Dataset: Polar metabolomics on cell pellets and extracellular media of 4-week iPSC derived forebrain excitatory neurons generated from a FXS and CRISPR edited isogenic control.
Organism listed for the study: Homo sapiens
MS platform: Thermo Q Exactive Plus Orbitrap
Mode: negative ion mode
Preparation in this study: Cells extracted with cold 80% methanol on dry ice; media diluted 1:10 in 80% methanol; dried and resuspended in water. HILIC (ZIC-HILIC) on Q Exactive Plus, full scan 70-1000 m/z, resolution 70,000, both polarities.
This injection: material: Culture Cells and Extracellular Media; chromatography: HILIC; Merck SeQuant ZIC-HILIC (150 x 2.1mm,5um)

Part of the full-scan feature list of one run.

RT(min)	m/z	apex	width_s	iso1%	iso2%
14.81	178.073	1.4e5	61	-	-
14.81	174.030	1.4e5	22	-	-
14.81	92.013	1.4e5	6	-	-
14.81	172.070	1.4e5	52	-	-
14.81	96.044	1.4e5	52	-	-
14.81	188.082	1.4e5	9	-	-
14.81	156.041	1.4e5	35	-	-
14.81	123.066	1.4e5	16	-	-
14.81	125.071	1.2e5	59	-	-
14.81	151.070	1.2e5	17	-	-
14.81	201.041	1.2e5	29	-	-
14.81	207.052	1.2e5	38	-	-
14.81	181.051	1.0e5	10	-	-
14.81	141.020	9.7e4	13	-	-
14.81	195.067	9.1e4	20	-	-
14.81	170.072	9.1e4	6	-	-
14.81	165.030	8.8e4	7	-	-
14.81	206.057	8.2e4	7	-	-
14.81	154.025	8.0e4	9	-	-
14.81	129.045	8.0e4	7	-	-
14.81	204.077	7.9e4	10	-	-
14.81	169.061	7.7e4	20	-	-
14.83	109.003	2.0e5	49	-	-
14.83	206.068	1.5e5	46	-	-
14.83	84.027	1.4e5	61	-	-
14.83	227.105	1.4e5	18	-	-
14.83	72.992	1.3e5	55	-	-
14.83	149.082	1.3e5	62	-	-
14.83	197.083	1.2e5	35	-	-
14.83	101.034	1.1e5	61	-	-
14.83	239.069	9.8e4	12	-	-
14.83	279.100	9.2e4	4	-	-
14.83	195.052	9.2e4	39	-	-
14.83	235.074	7.7e4	6	-	-
14.86	151.039	7.6e4	12	-	-
14.91	93.000	8.6e4	12	-	-
14.91	194.939	8.2e4	49	-	-
14.95	76.987	1.3e5	16	-	-
14.95	102.018	8.0e4	19	-	-
14.98	117.020	3.2e5	6	-	-
14.98	106.048	1.2e5	13	-	-
14.98	119.035	1.1e5	13	-	-
14.98	112.003	1.0e5	16	-	-
14.98	158.054	9.9e4	12	-	-
14.98	209.068	9.2e4	17	-	-
14.98	121.059	9.1e4	9	-	-
14.98	176.065	8.7e4	13	-	-
14.98	156.066	8.4e4	36	-	-
14.98	131.060	8.2e4	14	-	-
14.98	169.061	8.0e4	10	-	-
14.98	165.066	8.0e4	14	-	-
14.98	107.060	7.6e4	14	-	-
15.00	204.052	9.2e4	10	-	-
15.00	174.030	9.1e4	10	-	-
15.00	207.052	7.6e4	10	-	-
15.05	152.082	9.7e4	12	-	-
15.05	181.051	8.3e4	15	-	-
15.10	191.019	8.6e4	67	-	-
15.10	144.066	8.1e4	44	-	-
15.15	250.948	1.1e5	116	-	-
15.15	145.097	7.7e4	35	-	-
15.27	237.089	1.5e5	9	8	-
15.27	188.082	1.1e5	13	-	-
15.27	149.082	1.0e5	22	-	-
15.27	227.105	9.0e4	6	-	-
15.27	242.068	8.9e4	10	-	-
15.27	234.100	8.1e4	10	-	-
15.27	255.100	1.4e5	6	-	-
15.27	244.084	1.4e5	6	-	-
15.27	258.100	9.3e4	10	-	-
15.27	257.080	8.1e4	19	-	-
15.27	224.094	7.8e4	6	-	-
15.27	252.100	7.5e4	9	-	-
15.29	189.078	6.7e5	51	-	-
15.29	202.073	5.0e5	52	-	-
15.29	94.003	4.2e5	7	-	-
15.29	198.078	3.9e5	52	-	-
15.29	120.019	3.4e5	52	-	-
15.29	117.020	3.3e5	6	-	-
15.29	184.062	3.2e5	22	-	-
15.29	135.030	2.9e5	49	-	-
15.29	158.046	2.8e5	20	-	-
15.29	159.030	2.4e5	20	-	-
15.29	199.062	2.3e5	22	-	-
15.29	200.057	2.2e5	20	-	-
15.29	132.019	2.2e5	20	-	-
15.29	160.062	2.2e5	45	-	-
15.29	151.062	2.0e5	45	-	-
15.29	177.041	2.0e5	22	-	-
15.29	165.077	1.9e5	19	-	-
15.29	213.089	1.9e5	20	-	-
15.29	225.089	1.9e5	21	-	-
15.29	212.094	1.8e5	22	-	-
15.29	176.082	1.8e5	19	-	-
15.29	203.093	1.7e5	52	-	-
15.29	185.046	1.7e5	22	-	-
15.29	118.004	1.7e5	10	-	-
15.29	190.062	1.7e5	20	-	-
15.29	162.078	1.6e5	52	-	-
15.29	143.035	1.6e5	49	-	-
15.29	168.041	1.5e5	10	-	-
15.29	215.093	1.5e5	10	-	-
15.29	97.003	1.5e5	15	-	-
15.29	328.925	1.5e5	107	-	-
15.29	115.014	1.4e5	44	-	-
15.29	207.088	1.4e5	20	-	-
15.29	406.903	1.3e5	90	-	-
15.29	76.987	1.3e5	6	-	-
15.29	123.038	1.3e5	10	-	-
15.29	94.040	1.2e5	13	-	-
15.29	109.003	1.2e5	7	-	-
15.29	146.046	1.1e5	9	-	-
15.29	218.104	1.1e5	13	-	-
15.29	119.035	1.1e5	6	-	-
15.29	174.030	1.1e5	16	-	-
15.29	163.050	1.0e5	52	-	-
15.29	174.041	1.0e5	17	-	-
15.29	215.057	9.7e4	19	-	-
15.29	206.068	9.7e4	13	-	-
15.29	135.038	9.5e4	20	-	-
15.29	201.089	9.5e4	9	-	-
15.29	124.014	9.4e4	20	-	-
15.29	108.032	9.2e4	17	-	-
15.29	164.057	8.7e4	17	-	-
15.29	176.065	8.7e4	7	-	-
15.29	156.041	8.6e4	35	-	-
15.29	187.073	8.6e4	10	-	-
15.29	164.065	8.6e4	17	-	-
15.29	158.054	8.3e4	20	-	-
15.29	229.073	7.7e4	9	-	-
15.29	152.082	7.6e4	20	-	-
15.32	229.084	1.7e5	12	-	-
15.32	76.003	1.6e5	44	-	-
15.32	140.034	8.8e4	58	-	-
15.32	207.052	7.6e4	17	-	-
15.36	117.019	2.5e5	4	-	-
15.36	256.084	8.4e4	9	-	-
15.36	254.919	7.8e4	93	-	-
15.41	74.992	2.4e5	45	-	-
15.41	314.886	9.1e4	54	-	-
15.44	117.020	2.1e5	10	-	-
15.56	172.970	7.7e4	35	-	-
15.61	133.013	1.0e5	90	-	-
15.63	151.039	7.9e4	38	-	-
15.65	220.084	1.4e5	9	-	-
15.65	76.987	9.8e4	33	-	-
15.65	96.959	9.1e4	68	-	-
15.65	158.081	8.5e4	74	-	-
15.66	232.084	1.6e5	10	6	-
15.66	259.095	9.2e4	10	-	-
15.66	273.111	8.8e4	5	-	-
15.66	223.074	8.6e4	9	-	-
15.68	186.078	6.0e5	52	-	-
15.68	134.046	4.7e5	44	-	-
15.68	123.019	4.6e5	23	-	-
15.68	214.073	4.3e5	28	-	-
15.68	117.020	3.9e5	7	-	-
15.68	201.078	3.8e5	29	-	-
15.68	228.089	3.0e5	12	-	-
15.68	89.013	2.9e5	28	-	-
15.68	203.057	2.6e5	23	-	-
15.68	135.019	2.6e5	52	-	-
15.68	158.035	2.5e5	29	-	-
15.68	146.054	2.3e5	23	-	-
15.68	230.105	2.1e5	5	-	-
15.68	241.084	1.9e5	9	-	-
15.68	226.073	1.8e5	9	5	-
15.68	155.035	1.8e5	26	-	-
15.68	142.040	1.8e5	28	-	-
15.68	189.041	1.8e5	12	-	-
15.68	153.030	1.7e5	52	-	-
15.68	240.089	1.7e5	4	-	-
15.68	243.100	1.7e5	10	5	-
15.68	199.073	1.6e5	22	-	-
15.68	213.078	1.5e5	52	-	-
15.68	123.030	1.5e5	44	-	-
15.68	242.105	1.5e5	9	-	-
15.68	212.057	1.5e5	28	-	-
15.68	230.068	1.4e5	10	-	-
15.68	246.100	1.4e5	9	-	-
15.68	239.105	1.3e5	16	-	-
15.68	119.035	1.3e5	26	-	-
15.68	182.046	1.2e5	49	-	-
15.68	172.070	1.1e5	10	-	-
15.68	269.116	1.1e5	10	-	-
15.68	253.085	1.1e5	6	-	-
15.68	204.052	1.1e5	23	-	-
15.68	227.068	1.1e5	4	-	-
15.68	221.068	1.1e5	4	-	-
15.68	145.040	1.1e5	10	-	-
15.68	106.048	1.1e5	6	-	-
15.68	174.041	1.0e5	30	-	-
15.68	108.032	9.9e4	25	-	-
15.68	231.089	9.7e4	9	-	-
15.68	163.069	9.1e4	22	-	-
15.68	143.045	9.1e4	9	-	-
15.68	285.111	8.8e4	5	-	-
15.68	231.100	8.8e4	7	-	-
15.68	197.083	8.7e4	22	-	-
15.68	217.084	8.7e4	10	-	-
